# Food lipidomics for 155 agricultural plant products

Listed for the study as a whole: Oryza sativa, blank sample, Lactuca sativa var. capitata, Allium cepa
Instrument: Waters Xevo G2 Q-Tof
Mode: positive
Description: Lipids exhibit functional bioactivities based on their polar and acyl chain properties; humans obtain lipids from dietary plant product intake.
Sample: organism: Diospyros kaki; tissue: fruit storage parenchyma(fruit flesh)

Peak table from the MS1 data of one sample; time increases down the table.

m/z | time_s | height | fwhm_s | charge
188.958 | 58 | 6.6e2 | 5 | -
139.124 | 58 | 2.6e2 | 3 | -
144.980 | 58 | 4.5e2 | 2 | -
294.207 | 58 | 4.4e2 | 1 | -
301.214 | 58 | 2.4e2 | 1 | -
125.109 | 58 | 2.3e2 | 2 | -
203.110 | 59 | 2.9e2 | 1 | -
149.019 | 59 | 2.9e2 | 2 | -
277.176 | 59 | 3.2e2 | 3 | -
170.131 | 60 | 5.1e2 | 9 | -
203.107 | 60 | 2.5e2 | 3 | -
149.930 | 61 | 8.1e2 | 12 | -
221.116 | 61 | 7.7e2 | 7 | -
182.984 | 61 | 2.8e2 | 3 | -
294.205 | 61 | 5.6e2 | 4 | -
188.962 | 62 | 5.5e2 | 3 | -
169.134 | 62 | 3.7e2 | 2 | -
199.168 | 62 | 4.1e2 | 4 | -
170.126 | 63 | 5.7e2 | 3 | -
207.159 | 63 | 3.6e2 | 2 | -
190.954 | 63 | 6.5e2 | 3 | -
155.973 | 63 | 3.1e2 | 11 | -
128.108 | 63 | 2.6e2 | 2 | -
118.088 | 63 | 2.6e2 | 1 | -
190.958 | 64 | 6.9e2 | 2 | -
294.210 | 64 | 4.3e2 | 2 | -
146.977 | 64 | 2.9e2 | 2 | -
183.141 | 64 | 2.3e2 | 3 | -
188.952 | 65 | 6.6e2 | 3 | -
275.263 | 65 | 2.3e2 | 2 | -
149.020 | 66 | 2.4e2 | 2 | -
199.170 | 67 | 2.8e2 | 2 | -
207.155 | 67 | 2.6e2 | 2 | -
144.978 | 67 | 5.7e2 | 4 | -
129.098 | 67 | 2.6e2 | 2 | -
197.004 | 67 | 3.6e2 | 3 | -
171.146 | 68 | 6.1e2 | 4 | -
217.106 | 68 | 4.2e2 | 1 | -
182.987 | 69 | 2.9e2 | 3 | -
199.164 | 69 | 3.2e2 | 2 | -
196.997 | 70 | 7.8e2 | 3 | -
147.930 | 70 | 7.0e2 | 5 | -
149.022 | 70 | 3.7e2 | 1 | -
169.130 | 70 | 2.3e2 | 5 | -
199.168 | 72 | 6.6e2 | 1 | -
144.983 | 72 | 3.3e2 | 2 | -
146.976 | 72 | 2.4e2 | 2 | -
316.319 | 72 | 3.2e2 | 2 | -
197.003 | 73 | 4.4e2 | 3 | -
128.104 | 73 | 4.2e2 | 2 | -
144.980 | 73 | 3.4e2 | 2 | -
269.243 | 73 | 3.0e2 | 3 | -
200.197 | 73 | 2.4e2 | 3 | -
301.211 | 73 | 2.3e2 | 3 | -
114.090 | 73 | 4.7e2 | 2 | -
183.137 | 74 | 4.7e2 | 1 | -
170.130 | 75 | 6.4e2 | 2 | -
171.099 | 75 | 4.0e2 | 2 | -
144.985 | 75 | 2.7e2 | 2 | -
155.971 | 75 | 3.6e2 | 2 | -
129.104 | 75 | 3.1e2 | 3 | -
147.926 | 76 | 4.3e2 | 2 | -
211.104 | 76 | 2.8e2 | 1 | -
128.109 | 76 | 2.5e2 | 2 | -
316.316 | 76 | 2.4e2 | 4 | -
265.148 | 77 | 6.4e2 | 2 | -
144.982 | 77 | 4.9e2 | 2 | -
280.162 | 77 | 2.8e2 | 2 | -
169.133 | 77 | 2.3e2 | 3 | -
191.066 | 77 | 6.7e2 | 2 | -
265.141 | 77 | 6.6e2 | 2 | -
205.083 | 77 | 6.0e2 | 3 | -
147.931 | 77 | 5.9e2 | 4 | -
199.168 | 77 | 4.6e2 | 5 | -
169.129 | 77 | 3.5e2 | 3 | -
139.040 | 77 | 2.3e2 | 3 | -
171.148 | 78 | 7.6e2 | 7 | -
251.124 | 78 | 3.4e2 | 2 | -
211.110 | 78 | 3.3e2 | 2 | -
167.033 | 78 | 4.0e2 | 3 | -
267.170 | 79 | 5.9e2 | 3 | -
265.143 | 79 | 5.3e2 | 2 | 1
316.284 | 79 | 2.8e2 | 6 | -
280.165 | 79 | 3.2e2 | 2 | -
518.312 | 80 | 4.8e2 | 1 | -
209.077 | 80 | 5.8e2 | 3 | -
207.156 | 80 | 2.5e2 | 3 | -
273.185 | 80 | 4.3e2 | 1 | -
190.958 | 81 | 6.2e2 | 4 | -
170.125 | 82 | 6.5e2 | 4 | -
169.129 | 82 | 3.7e2 | 3 | -
155.970 | 82 | 2.8e2 | 3 | -
183.146 | 82 | 2.7e2 | 2 | -
171.134 | 82 | 2.5e2 | 2 | -
190.953 | 82 | 7.8e2 | 3 | -
209.081 | 82 | 3.0e2 | 2 | -
129.098 | 82 | 5.5e2 | 2 | -
199.167 | 83 | 5.2e2 | 2 | -
169.132 | 83 | 2.5e2 | 2 | -
197.001 | 83 | 5.8e2 | 2 | -
227.196 | 83 | 3.8e2 | 2 | -
125.104 | 83 | 2.8e2 | 2 | -
182.984 | 85 | 2.7e2 | 2 | -
128.109 | 85 | 3.1e2 | 2 | -
213.181 | 85 | 2.9e2 | 1 | -
199.164 | 85 | 2.4e2 | 3 | -
170.130 | 86 | 3.9e2 | 4 | -
213.187 | 87 | 3.2e2 | 1 | -
518.324 | 87 | 3.0e2 | 4 | -
153.129 | 87 | 2.6e2 | 4 | -
190.953 | 87 | 4.2e2 | 2 | -
149.926 | 87 | 5.9e2 | 3 | -
199.172 | 87 | 3.4e2 | 3 | -
155.977 | 87 | 2.9e2 | 3 | -
181.125 | 87 | 2.4e2 | 2 | -
144.981 | 88 | 3.8e2 | 2 | -
207.157 | 88 | 2.8e2 | 2 | -
128.105 | 88 | 4.4e2 | 2 | -
170.123 | 89 | 3.7e2 | 3 | -
147.928 | 89 | 7.2e2 | 2 | -
241.211 | 90 | 3.3e2 | 2 | -
167.101 | 90 | 2.3e2 | 2 | -
190.959 | 90 | 8.1e2 | 3 | -
197.002 | 90 | 2.9e2 | 4 | -
129.101 | 90 | 3.3e2 | 2 | -
169.134 | 90 | 2.9e2 | 4 | -
171.150 | 91 | 6.6e2 | 7 | -
190.955 | 92 | 6.6e2 | 2 | -
149.026 | 92 | 6.6e2 | 2 | -
171.152 | 93 | 4.8e2 | 2 | -
149.934 | 94 | 6.5e2 | 2 | -
301.217 | 94 | 5.1e2 | 1 | -
182.983 | 94 | 2.7e2 | 4 | -
111.089 | 95 | 2.5e2 | 2 | -
128.107 | 95 | 3.0e2 | 3 | -
149.024 | 96 | 4.2e2 | 2 | -
301.214 | 96 | 4.9e2 | 1 | -
188.957 | 97 | 7.4e2 | 2 | -
190.951 | 97 | 5.4e2 | 3 | -
199.168 | 98 | 6.2e2 | 2 | -
301.224 | 98 | 3.0e2 | 2 | -
171.147 | 98 | 5.2e2 | 4 | -
301.204 | 98 | 3.0e2 | 2 | -
217.106 | 98 | 5.3e2 | 1 | -
170.128 | 98 | 5.0e2 | 4 | -
149.028 | 99 | 2.9e2 | 2 | -
188.956 | 99 | 6.7e2 | 4 | -
188.948 | 99 | 2.8e2 | 2 | -
129.098 | 100 | 2.5e2 | 2 | -
144.981 | 101 | 4.3e2 | 2 | -
149.021 | 101 | 2.6e2 | 4 | -
241.197 | 101 | 3.7e2 | 2 | -
190.951 | 101 | 2.4e2 | 2 | -
197.003 | 102 | 3.6e2 | 3 | -
272.260 | 102 | 4.5e2 | 7 | -
169.135 | 102 | 3.6e2 | 3 | -
190.960 | 103 | 6.4e2 | 3 | -
137.102 | 103 | 3.6e2 | 2 | -
169.132 | 103 | 3.3e2 | 2 | -
182.986 | 103 | 2.3e2 | 5 | -
326.377 | 104 | 5.4e2 | 4 | -
199.167 | 104 | 4.7e2 | 2 | -
129.104 | 104 | 3.6e2 | 2 | -
213.183 | 104 | 3.5e2 | 2 | -
128.105 | 104 | 2.7e2 | 2 | -
196.998 | 105 | 4.8e2 | 3 | -
538.349 | 105 | 3.7e2 | 2 | -
188.959 | 105 | 5.6e2 | 3 | -
139.042 | 106 | 2.6e2 | 2 | -
113.067 | 106 | 7.0e2 | 2 | -
199.169 | 107 | 3.1e2 | 5 | -
142.124 | 107 | 2.4e2 | 2 | -
574.357 | 108 | 5.3e2 | 3 | -
151.122 | 108 | 3.6e2 | 2 | -
489.297 | 108 | 3.3e2 | 3 | -
149.020 | 109 | 7.2e2 | 1 | -
489.310 | 109 | 4.0e2 | 2 | -
169.133 | 109 | 3.4e2 | 1 | -
251.188 | 109 | 3.1e2 | 2 | -
546.384 | 109 | 8.2e2 | 2 | -
188.959 | 109 | 4.9e2 | 3 | -
197.003 | 109 | 2.9e2 | 2 | -
533.361 | 110 | 4.8e2 | 1 | -
179.072 | 110 | 2.5e2 | 2 | -
576.361 | 110 | 8.1e2 | 1 | -
506.337 | 110 | 4.7e2 | 2 | -
228.228 | 110 | 5.0e2 | 3 | -
190.965 | 110 | 3.3e2 | 2 | -
620.401 | 111 | 5.3e2 | 2 | -
128.108 | 111 | 4.3e2 | 2 | -
199.174 | 111 | 3.6e2 | 5 | -
170.128 | 111 | 8.1e2 | 12 | -
188.957 | 112 | 5.8e2 | 2 | -
149.026 | 112 | 3.2e2 | 2 | -
546.338 | 112 | 2.5e2 | 1 | -
182.985 | 112 | 3.6e2 | 3 | -
188.960 | 113 | 7.2e2 | 2 | -
147.935 | 113 | 4.9e2 | 3 | -
169.133 | 113 | 3.4e2 | 2 | -
151.127 | 114 | 2.6e2 | 2 | -
128.103 | 115 | 5.8e2 | 2 | -
149.021 | 115 | 4.6e2 | 3 | -
497.341 | 115 | 2.8e2 | 3 | -
228.237 | 115 | 3.5e2 | 1 | -
215.020 | 115 | 3.4e2 | 2 | -
188.956 | 116 | 5.8e2 | 4 | -
279.160 | 116 | 2.4e2 | 2 | -
199.167 | 116 | 5.4e2 | 4 | -
496.339 | 116 | 7.5e2 | 5 | -
289.273 | 116 | 3.3e2 | 2 | -
149.935 | 117 | 6.7e2 | 2 | -
454.294 | 117 | 3.4e2 | 5 | -
183.150 | 117 | 2.7e2 | 1 | -
144.983 | 117 | 2.6e2 | 1 | -
353.270 | 117 | 4.8e2 | 2 | -
255.231 | 117 | 2.5e2 | 3 | -
170.125 | 118 | 6.2e2 | 3 | -
285.226 | 118 | 2.3e2 | 3 | -
170.137 | 118 | 2.3e2 | 2 | -
275.247 | 119 | 3.9e2 | 1 | -
128.110 | 119 | 3.6e2 | 2 | -
241.200 | 119 | 2.4e2 | 2 | -
391.286 | 119 | 3.2e2 | 3 | -
255.227 | 119 | 3.0e2 | 2 | -
301.222 | 119 | 2.3e2 | 3 | -
275.254 | 119 | 3.5e2 | 2 | -
169.132 | 120 | 2.9e2 | 4 | -
144.980 | 120 | 4.4e2 | 2 | -
241.218 | 120 | 2.3e2 | 2 | -
149.021 | 121 | 2.4e2 | 2 | -
156.141 | 121 | 2.6e2 | 1 | -
603.433 | 122 | 3.0e2 | 3 | -
604.437 | 122 | 5.1e2 | 2 | 1
197.001 | 122 | 2.6e2 | 2 | -
480.310 | 123 | 4.6e2 | 3 | -
389.260 | 123 | 2.6e2 | 1 | -
300.288 | 124 | 7.1e2 | 2 | -
169.135 | 124 | 5.3e2 | 2 | -
199.173 | 124 | 3.7e2 | 3 | -
190.952 | 124 | 4.2e2 | 1 | -
269.246 | 124 | 2.5e2 | 2 | -
190.962 | 124 | 3.0e2 | 1 | -
111.092 | 125 | 2.7e2 | 2 | -
149.025 | 125 | 5.3e2 | 2 | -
301.289 | 125 | 3.3e2 | 2 | -
215.027 | 125 | 2.5e2 | 3 | -
139.123 | 125 | 4.7e2 | 1 | -
197.158 | 125 | 2.3e2 | 1 | -
604.458 | 125 | 2.3e2 | 2 | -
336.325 | 126 | 7.1e2 | 1 | -
255.232 | 126 | 2.9e2 | 2 | -
188.958 | 126 | 6.0e2 | 2 | -
128.107 | 126 | 3.4e2 | 9 | -
125.106 | 127 | 2.3e2 | 1 | -
197.001 | 127 | 3.1e2 | 6 | -
285.228 | 128 | 2.5e2 | 4 | -
199.173 | 128 | 2.9e2 | 6 | -
111.089 | 128 | 2.3e2 | 3 | -
352.323 | 129 | 3.0e2 | 6 | -
312.362 | 129 | 2.6e2 | 5 | -
693.237 | 130 | 2.8e2 | 3 | -
311.168 | 131 | 2.3e2 | 4 | -
658.275 | 131 | 2.8e2 | 3 | -
179.069 | 132 | 3.0e2 | 3 | -
715.305 | 132 | 2.8e2 | 4 | -
125.110 | 132 | 4.0e2 | 4 | -
666.316 | 132 | 2.6e2 | 3 | -
149.019 | 133 | 4.0e2 | 5 | -
691.232 | 133 | 2.8e2 | 4 | -
693.224 | 133 | 2.5e2 | 2 | -
207.162 | 134 | 3.0e2 | 3 | -
280.267 | 134 | 2.7e2 | 8 | -
171.148 | 135 | 7.6e2 | 7 | -
169.131 | 135 | 3.7e2 | 5 | -
199.168 | 135 | 3.1e2 | 5 | -
184.078 | 135 | 2.3e2 | 4 | -
185.121 | 137 | 5.3e2 | 5 | -
332.279 | 137 | 4.3e2 | 3 | -
203.127 | 137 | 3.4e2 | 4 | -
242.186 | 137 | 2.5e2 | 4 | -
391.287 | 137 | 2.3e2 | 6 | -
158.152 | 137 | 2.3e2 | 5 | -
337.231 | 139 | 3.8e2 | 4 | -
169.135 | 139 | 3.8e2 | 5 | -
199.173 | 139 | 3.7e2 | 7 | -
301.215 | 141 | 3.1e2 | 2 | -
605.453 | 141 | 2.6e2 | 3 | -
170.131 | 142 | 5.5e2 | 3 | -
129.104 | 142 | 2.4e2 | 3 | -
587.435 | 142 | 2.3e2 | 1 | -
604.445 | 142 | 8.2e2 | 3 | -
190.960 | 142 | 6.0e2 | 4 | -
605.434 | 142 | 3.5e2 | 2 | -
271.277 | 142 | 2.7e2 | 6 | -
128.108 | 143 | 2.4e2 | 5 | -
111.094 | 143 | 2.4e2 | 7 | -
170.128 | 143 | 6.9e2 | 2 | -
149.028 | 143 | 2.9e2 | 5 | -
585.405 | 143 | 2.5e2 | 2 | -
271.268 | 144 | 2.3e2 | 3 | -
605.454 | 145 | 2.5e2 | 2 | -
182.987 | 146 | 4.7e2 | 2 | -
300.291 | 146 | 3.7e2 | 2 | -
155.120 | 146 | 2.5e2 | 3 | -
129.098 | 146 | 2.3e2 | 4 | -
602.430 | 146 | 3.0e2 | 3 | -
677.478 | 146 | 2.8e2 | 1 | -
271.278 | 146 | 6.2e2 | 2 | -
144.986 | 147 | 3.0e2 | 2 | -
603.432 | 147 | 2.7e2 | 6 | -
149.024 | 148 | 4.4e2 | 2 | -
391.285 | 148 | 2.5e2 | 3 | -
227.193 | 148 | 2.3e2 | 2 | -
585.416 | 148 | 2.3e2 | 2 | -
147.934 | 148 | 7.3e2 | 5 | -
301.220 | 148 | 2.9e2 | 2 | -
169.138 | 148 | 2.8e2 | 4 | -
605.447 | 149 | 2.6e2 | 2 | -
604.429 | 149 | 5.3e2 | 1 | -
265.252 | 149 | 4.4e2 | 2 | -
300.288 | 149 | 2.9e2 | 5 | -
169.135 | 150 | 2.9e2 | 2 | -
171.149 | 150 | 6.7e2 | 3 | -
265.146 | 150 | 4.0e2 | 2 | -
601.422 | 150 | 2.6e2 | 2 | -
567.377 | 151 | 8.1e2 | 4 | -
111.091 | 151 | 4.5e2 | 1 | -
171.102 | 151 | 3.1e2 | 2 | -
128.112 | 151 | 3.9e2 | 2 | -
169.130 | 151 | 4.4e2 | 2 | -
183.149 | 152 | 2.5e2 | 2 | -
567.383 | 153 | 6.9e2 | 3 | -
170.128 | 153 | 6.6e2 | 2 | -
600.415 | 153 | 2.8e2 | 5 | -
171.152 | 153 | 7.0e2 | 4 | -
171.147 | 154 | 5.7e2 | 2 | -
129.106 | 154 | 2.7e2 | 2 | -
391.284 | 154 | 4.9e2 | 4 | -
190.958 | 154 | 8.0e2 | 3 | -
169.134 | 154 | 3.4e2 | 6 | -
199.172 | 155 | 2.7e2 | 5 | -
265.252 | 155 | 5.2e2 | 1 | -
357.295 | 155 | 4.7e2 | 4 | -
585.420 | 155 | 4.1e2 | 1 | -
371.099 | 155 | 3.8e2 | 3 | -
301.211 | 157 | 3.2e2 | 2 | -
594.427 | 157 | 3.1e2 | 1 | -
271.270 | 157 | 4.2e2 | 2 | -
128.110 | 158 | 2.9e2 | 2 | -
283.259 | 158 | 2.9e2 | 2 | -
567.393 | 158 | 5.3e2 | 2 | -
271.275 | 158 | 5.1e2 | 2 | -
279.091 | 158 | 3.6e2 | 1 | -
171.151 | 158 | 7.0e2 | 2 | -
199.175 | 159 | 2.9e2 | 2 | -
300.285 | 159 | 4.1e2 | 1 | -
111.092 | 159 | 3.2e2 | 2 | -
282.278 | 159 | 2.8e2 | 1 | -
149.024 | 160 | 3.1e2 | 3 | -
283.220 | 160 | 3.0e2 | 2 | -
190.960 | 160 | 5.7e2 | 4 | -
167.031 | 161 | 2.6e2 | 2 | -
207.158 | 161 | 2.7e2 | 3 | -
301.223 | 161 | 2.3e2 | 2 | -
197.002 | 161 | 3.6e2 | 2 | -
142.124 | 161 | 2.7e2 | 2 | -
177.057 | 161 | 2.6e2 | 3 | -
601.405 | 162 | 4.0e2 | 2 | -
328.314 | 162 | 5.6e2 | 1 | -
283.215 | 162 | 4.6e2 | 2 | -
284.301 | 162 | 2.9e2 | 3 | -
602.424 | 162 | 5.8e2 | 1 | 1
209.156 | 163 | 3.0e2 | 2 | -
328.322 | 163 | 6.5e2 | 2 | -
600.415 | 163 | 6.4e2 | 2 | -
229.197 | 163 | 6.1e2 | 3 | -
431.384 | 163 | 2.5e2 | 2 | -
111.092 | 163 | 2.3e2 | 5 | -
445.396 | 164 | 7.4e2 | 2 | -
444.384 | 164 | 4.5e2 | 3 | -
193.162 | 164 | 3.9e2 | 2 | -
190.959 | 164 | 6.6e2 | 6 | -
171.150 | 164 | 6.6e2 | 14 | -
173.135 | 164 | 3.5e2 | 2 | -
207.151 | 164 | 2.4e2 | 3 | -
147.934 | 164 | 7.4e2 | 2 | -
271.275 | 166 | 3.1e2 | 2 | -
169.135 | 166 | 5.5e2 | 2 | -
391.282 | 166 | 4.0e2 | 3 | -
188.953 | 166 | 3.6e2 | 2 | -
129.100 | 166 | 2.3e2 | 5 | -
128.109 | 166 | 4.6e2 | 3 | -
170.133 | 167 | 6.1e2 | 7 | -
234.059 | 167 | 2.7e2 | 2 | -
284.299 | 167 | 5.5e2 | 3 | -
139.122 | 167 | 2.4e2 | 2 | -
129.103 | 167 | 2.3e2 | 3 | -
328.322 | 168 | 6.4e2 | 6 | -
567.383 | 168 | 4.5e2 | 1 | -
170.126 | 169 | 7.1e2 | 2 | -
